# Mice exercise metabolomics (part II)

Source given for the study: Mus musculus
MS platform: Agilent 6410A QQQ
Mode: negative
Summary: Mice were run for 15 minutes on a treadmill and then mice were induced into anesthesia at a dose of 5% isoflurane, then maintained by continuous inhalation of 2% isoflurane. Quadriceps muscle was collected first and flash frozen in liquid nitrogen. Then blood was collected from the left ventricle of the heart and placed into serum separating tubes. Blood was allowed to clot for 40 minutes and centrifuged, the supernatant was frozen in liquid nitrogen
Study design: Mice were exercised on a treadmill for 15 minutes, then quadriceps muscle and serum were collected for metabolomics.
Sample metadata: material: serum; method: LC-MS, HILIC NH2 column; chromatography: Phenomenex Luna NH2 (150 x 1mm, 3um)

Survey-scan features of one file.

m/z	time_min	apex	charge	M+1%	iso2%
208.938	18.00	1.5e4	-	-	-
233.927	18.01	3.3e3	-	-	-
207.074	18.03	4.1e3	-	-	-
288.914	18.05	6.8e3	1	15	-
234.925	18.08	3.1e3	-	-	-
233.929	18.13	3.6e3	-	-	-
210.936	18.16	6.9e3	1	13	8
154.951	18.18	5.1e3	-	-	-
286.915	18.20	1.3e4	-	-	-
172.961	18.20	1.0e4	-	-	-
784.152	18.20	6.1e3	1	43	13
258.924	18.20	3.8e3	-	-	-
336.901	18.23	3.2e3	-	-	-
133.019	18.25	8.5e3	-	-	-
255.240	18.31	3.0e3	-	-	-
456.971	18.36	9.0e3	1	24	-
430.975	18.36	6.9e3	1	22	-
394.956	18.36	5.9e3	1	19	-
438.961	18.36	5.4e3	-	-	-
194.912	18.36	3.1e3	-	-	-
297.005	18.40	2.6e4	1	8	-
551.045	18.41	1.4e5	1	13	5
574.991	18.41	2.7e4	1	19	10
559.031	18.41	1.8e4	1	17	5
378.994	18.41	6.8e3	1	15	12
618.996	18.41	5.7e3	1	21	-
634.956	18.41	4.9e3	1	30	-
573.026	18.43	1.4e4	1	15	-
318.978	18.43	3.0e3	-	-	-
579.036	18.45	4.8e3	1	16	-
521.031	18.45	4.4e3	-	-	-
303.014	18.46	1.0e4	-	-	-
245.009	18.46	9.0e3	-	-	-
199.003	18.46	3.4e3	-	-	-
208.937	18.48	3.0e3	-	-	-
372.974	18.50	1.8e4	1	18	12
371.977	18.50	4.6e3	-	-	-
154.950	18.50	4.0e3	-	-	-
175.046	18.55	6.6e3	-	-	-
214.999	18.55	3.9e3	-	-	-
248.981	18.58	3.5e3	-	-	-
391.035	18.60	6.9e4	1	15	4
390.038	18.60	1.7e4	-	-	-
213.005	18.60	3.8e3	-	-	-
173.012	18.61	5.6e4	1	7	-
117.022	18.61	1.5e4	1	6	-
155.001	18.61	1.1e4	1	8	-
85.034	18.61	4.6e3	-	-	-
191.022	18.63	5.4e5	1	7	2
111.012	18.63	1.4e4	1	9	-
147.033	18.63	9.7e3	-	-	-
294.996	18.65	3.2e4	1	13	-
85.032	18.66	3.8e3	-	-	-
742.070	18.68	6.4e5	1	25	6
764.051	18.68	3.6e4	1	27	8
309.508	18.68	1.6e4	2	21	-
956.064	18.68	8.6e3	1	34	38
293.999	18.68	8.5e3	-	-	-
1018.092	18.68	3.6e3	1	33	14
425.095	18.68	3.3e3	-	-	-
408.013	18.68	3.0e3	1	14	-
620.022	18.70	1.7e5	1	17	4
753.060	18.70	7.6e3	2	46	-
642.003	18.70	4.9e3	1	21	-
780.024	18.70	3.0e3	1	36	21
820.045	18.71	3.2e3	1	31	-
197.042	18.76	6.9e4	-	-	-
928.061	18.76	2.8e4	1	30	10
301.015	18.76	1.1e4	-	-	-
116.028	18.76	8.3e3	-	-	-
950.042	18.76	5.6e3	1	29	-
417.098	18.76	2.9e3	-	-	-
377.014	18.80	7.3e3	-	-	-
383.034	18.80	3.5e3	-	-	-
385.000	18.81	8.2e3	1	14	-
184.988	18.83	1.8e5	1	4	-
370.980	18.83	1.4e5	1	8	-
394.925	18.83	3.8e4	1	11	7
226.945	18.83	1.9e4	1	8	7
206.969	18.83	1.6e4	1	5	-
392.961	18.83	9.2e3	-	-	-
207.071	18.83	4.5e3	-	-	-
472.903	18.83	4.3e3	1	21	-
96.971	18.83	4.1e3	-	-	-
288.961	18.85	8.5e3	-	-	-
366.938	18.85	7.5e3	1	20	-
351.002	18.85	3.7e3	-	-	-
444.915	18.86	3.2e3	-	-	-
174.950	18.93	4.7e3	-	-	-
255.235	18.93	3.6e3	-	-	-
258.921	18.93	3.2e3	-	-	-
377.020	18.95	4.4e3	-	-	-
418.919	18.95	4.0e3	1	19	21
262.964	18.96	3.0e4	1	9	-
166.976	18.96	6.0e3	-	-	-
430.945	18.96	5.9e3	-	-	-
412.937	18.96	3.9e3	-	-	-
186.991	18.96	2.9e3	-	-	-
244.954	18.98	6.1e3	1	9	-
175.045	19.03	7.3e3	-	-	-
